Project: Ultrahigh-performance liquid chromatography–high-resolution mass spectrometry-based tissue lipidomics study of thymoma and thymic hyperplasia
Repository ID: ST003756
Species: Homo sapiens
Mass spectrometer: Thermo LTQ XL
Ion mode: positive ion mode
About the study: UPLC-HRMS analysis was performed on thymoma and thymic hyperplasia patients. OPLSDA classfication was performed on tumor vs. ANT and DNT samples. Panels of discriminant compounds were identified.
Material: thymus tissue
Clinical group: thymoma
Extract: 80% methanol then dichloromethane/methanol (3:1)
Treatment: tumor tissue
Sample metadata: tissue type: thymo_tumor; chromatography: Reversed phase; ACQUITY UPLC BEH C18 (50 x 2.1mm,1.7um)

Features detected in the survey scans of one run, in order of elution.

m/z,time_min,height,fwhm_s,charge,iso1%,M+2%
281.931,0.61,1.7e4,8,-,-,-
283.839,0.61,1.5e4,14,-,-,-
108.061,0.61,1.5e4,6,-,-,-
274.298,0.62,1.3e5,8,1,18,-
384.308,0.62,1.2e5,7,-,-,-
274.242,0.62,9.7e4,8,-,-,-
391.353,0.62,9.3e4,9,1,20,-
444.308,0.62,7.9e4,7,-,-,-
576.315,0.62,5.4e4,9,-,-,-
530.273,0.62,4.1e4,5,-,-,-
819.422,0.62,3.8e4,4,-,-,-
726.431,0.62,3.7e4,5,-,-,-
546.281,0.62,3.3e4,7,-,-,-
113.293,0.62,2.2e4,8,-,-,-
277.283,0.62,2.2e4,10,-,-,-
537.126,0.62,1.7e4,4,-,-,-
283.742,0.64,1.3e5,14,-,-,-
106.049,0.64,1.0e5,10,-,-,-
198.226,0.64,1.0e5,12,-,-,-
133.060,0.64,9.1e4,15,-,-,-
846.440,0.64,7.3e4,6,1,64,-
710.457,0.64,5.8e4,7,-,-,-
771.476,0.64,5.1e4,6,-,-,-
609.359,0.64,4.8e4,7,-,-,-
429.474,0.64,4.5e4,3,-,-,-
244.264,0.64,4.4e4,10,-,-,-
427.146,0.64,4.2e4,5,-,-,-
653.385,0.64,3.7e4,6,-,-,-
334.295,0.64,3.5e4,9,-,-,-
242.212,0.64,3.0e4,8,-,-,-
221.060,0.64,3.0e4,16,-,-,-
444.097,0.64,2.8e4,10,-,-,-
241.580,0.64,2.2e4,6,-,-,-
283.451,0.64,1.6e4,9,-,-,-
565.333,0.65,7.4e4,6,-,-,-
406.352,0.65,5.9e4,9,-,-,-
616.418,0.65,4.6e4,5,-,-,-
846.455,0.65,4.2e4,5,-,-,-
562.262,0.65,3.5e4,6,-,-,-
291.243,0.65,2.7e4,7,-,-,-
275.598,0.65,2.1e4,8,-,-,-
315.533,0.65,2.1e4,3,-,-,-
274.779,0.65,1.9e4,10,-,-,-
792.895,0.65,1.7e4,15,-,-,-
135.080,0.65,1.7e4,9,-,-,-
284.034,0.65,1.6e4,10,-,-,-
318.310,0.66,1.3e5,8,-,-,-
477.281,0.66,1.1e5,6,1,21,-
521.307,0.66,1.1e5,5,1,30,-
644.450,0.66,9.1e4,7,1,41,-
200.090,0.66,7.5e4,4,-,-,-
540.305,0.66,6.0e4,10,-,-,-
432.254,0.66,5.6e4,7,-,-,-
318.320,0.66,5.1e4,6,-,-,-
432.269,0.66,2.7e4,6,-,-,-
453.197,0.66,2.4e4,7,-,-,-
272.961,0.66,2.3e4,7,-,-,-
256.248,0.66,2.2e4,9,-,-,-
198.144,0.66,1.7e4,13,-,-,-
275.285,0.68,1.3e5,8,-,-,-
304.300,0.68,1.2e5,7,1,21,-
318.307,0.68,1.2e5,4,-,-,-
318.293,0.68,1.2e5,3,-,-,-
274.244,0.68,1.0e5,8,-,-,-
433.253,0.68,8.5e4,8,-,-,-
186.222,0.68,4.6e4,8,-,-,-
314.269,0.68,4.0e4,10,-,-,-
318.282,0.68,3.8e4,10,-,-,-
489.114,0.68,3.5e4,12,-,-,-
200.237,0.68,2.9e4,7,-,-,-
661.459,0.68,2.4e4,6,-,-,-
256.258,0.68,2.3e4,7,-,-,-
755.455,0.68,1.9e4,9,-,-,-
370.294,0.68,1.9e4,13,-,-,-
277.280,0.68,1.7e4,9,-,-,-
274.938,0.68,1.6e4,5,-,-,-
389.229,0.69,9.0e4,6,-,-,-
274.238,0.69,7.5e4,3,-,-,-
274.319,0.69,6.7e4,9,2,25,-
456.352,0.69,5.5e4,8,-,-,-
412.326,0.69,5.3e4,8,-,-,-
500.377,0.69,4.1e4,9,-,-,-
428.312,0.69,3.4e4,7,-,-,-
273.494,0.69,3.3e4,23,-,-,-
268.228,0.69,2.7e4,7,-,-,-
294.243,0.71,1.2e5,7,-,-,-
256.264,0.71,6.6e4,8,-,-,-
301.178,0.71,6.3e4,4,-,-,-
750.432,0.71,6.1e4,7,1,34,-
345.203,0.71,5.9e4,6,-,-,-
200.092,0.71,5.5e4,10,-,-,-
274.328,0.71,4.6e4,10,-,-,-
332.198,0.71,4.1e4,9,-,-,-
720.384,0.71,3.5e4,7,-,-,-
317.288,0.71,3.5e4,7,-,-,-
685.390,0.71,3.5e4,7,-,-,-
544.403,0.71,2.8e4,9,-,-,-
716.508,0.71,2.6e4,7,-,-,-
260.169,0.71,2.1e4,9,-,-,-
729.415,0.71,1.9e4,4,-,-,-
242.239,0.71,1.5e4,8,-,-,-
324.274,0.72,8.4e4,6,-,-,-
748.416,0.72,6.5e4,7,1,60,-
368.300,0.72,5.6e4,6,-,-,-
722.401,0.72,3.6e4,5,-,-,-
397.200,0.72,3.6e4,6,-,-,-
435.155,0.72,3.1e4,7,-,-,-
170.066,0.72,2.9e4,20,-,-,-
256.254,0.72,2.4e4,9,-,-,-
308.199,0.72,2.3e4,9,-,-,-
200.096,0.72,2.2e4,5,-,-,-
414.226,0.72,1.8e4,4,-,-,-
280.248,0.74,9.1e4,6,-,-,-
620.435,0.74,8.1e4,5,1,35,-
641.364,0.74,6.7e4,6,1,35,-
664.461,0.74,3.6e4,5,1,30,-
149.064,0.74,3.4e4,8,-,-,-
748.428,0.74,3.1e4,8,-,-,-
426.145,0.74,2.1e4,5,-,-,-
286.275,0.74,1.3e4,6,-,-,-
112.087,0.75,8.8e4,5,-,-,-
569.524,0.75,8.3e4,6,1,23,-
314.342,0.75,8.3e4,5,-,-,-
270.244,0.75,6.7e4,5,-,-,-
297.290,0.75,6.5e4,7,-,-,-
328.357,0.75,4.3e4,5,-,-,-
638.328,0.75,4.0e4,8,1,45,-
528.408,0.75,3.6e4,6,-,-,-
525.497,0.75,2.0e4,6,-,-,-
549.338,0.75,2.0e4,6,-,-,-
637.391,0.75,1.7e4,4,-,-,-
390.336,0.75,1.3e4,4,-,-,-
372.311,0.77,1.3e5,5,1,16,-
258.280,0.77,7.3e4,6,-,-,-
318.241,0.77,7.0e4,10,-,-,-
317.115,0.77,5.6e4,5,-,-,-
506.252,0.77,4.8e4,6,1,26,-
616.462,0.77,2.8e4,5,-,-,-
302.289,0.77,2.4e4,4,-,-,-
332.331,0.77,2.3e4,7,-,-,-
526.290,0.77,2.0e4,11,-,-,-
366.203,0.77,1.9e4,7,-,-,-
505.312,0.77,1.8e4,11,-,-,-
766.528,0.77,1.8e4,4,-,-,-
302.325,0.77,1.6e4,4,-,-,-
493.311,0.77,1.6e4,4,-,-,-
316.321,0.78,7.3e4,6,-,-,-
368.425,0.78,7.1e4,4,-,-,-
405.260,0.78,6.9e4,6,-,-,-
396.331,0.78,5.0e4,5,-,-,-
472.362,0.78,5.0e4,4,1,21,-
449.286,0.78,3.9e4,7,1,32,-
484.383,0.78,3.9e4,7,-,-,-
392.315,0.78,3.1e4,6,-,-,-
398.362,0.78,3.0e4,6,-,-,-
461.286,0.78,2.4e4,4,-,-,-
699.405,0.78,1.8e4,4,-,-,-
150.059,0.78,1.7e4,6,-,-,-
618.414,0.78,1.6e4,5,-,-,-
416.336,0.80,1.1e5,6,1,19,-
364.261,0.80,8.9e4,9,1,20,-
428.336,0.80,7.3e4,6,-,-,-
440.357,0.80,4.5e4,5,-,-,-
352.305,0.80,3.9e4,6,-,-,-
678.477,0.80,3.4e4,5,-,-,-
361.234,0.80,2.9e4,5,-,-,-
655.379,0.80,2.0e4,5,-,-,-
417.260,0.80,1.7e4,5,-,-,-
520.267,0.80,1.6e4,8,-,-,-
424.342,0.81,1.0e5,7,1,25,-
494.323,0.81,7.8e4,6,-,-,-
384.311,0.81,6.4e4,6,1,27,-
284.295,0.81,6.1e4,6,1,20,-
634.450,0.81,3.7e4,6,-,-,-
590.424,0.81,3.6e4,5,-,-,-
147.077,0.81,3.6e4,5,-,-,-
264.067,0.81,3.2e4,20,-,-,-
282.279,0.81,3.1e4,11,-,-,-
186.044,0.81,2.5e4,16,-,-,-
568.338,0.81,2.4e4,7,-,-,-
448.341,0.81,2.4e4,7,-,-,-
534.283,0.81,2.4e4,4,-,-,-
486.341,0.81,2.2e4,4,-,-,-
722.502,0.81,2.2e4,6,-,-,-
416.356,0.81,1.9e4,4,-,-,-
404.213,0.81,1.6e4,5,-,-,-
462.414,0.81,1.5e4,4,-,-,-
339.301,0.81,1.4e4,6,-,-,-
284.331,0.83,1.2e5,4,-,-,-
320.256,0.83,1.1e5,8,1,14,-
442.352,0.83,7.2e4,5,-,-,-
398.326,0.83,7.1e4,8,1,21,20
276.232,0.83,6.0e4,7,-,-,-
362.245,0.83,3.8e4,6,-,-,-
595.539,0.83,2.9e4,6,-,-,-
442.315,0.83,2.6e4,4,-,-,-
329.209,0.83,2.4e4,5,-,-,-
458.346,0.83,2.4e4,4,-,-,-
356.290,0.83,1.9e4,4,-,-,-
450.356,0.83,1.9e4,11,-,-,-
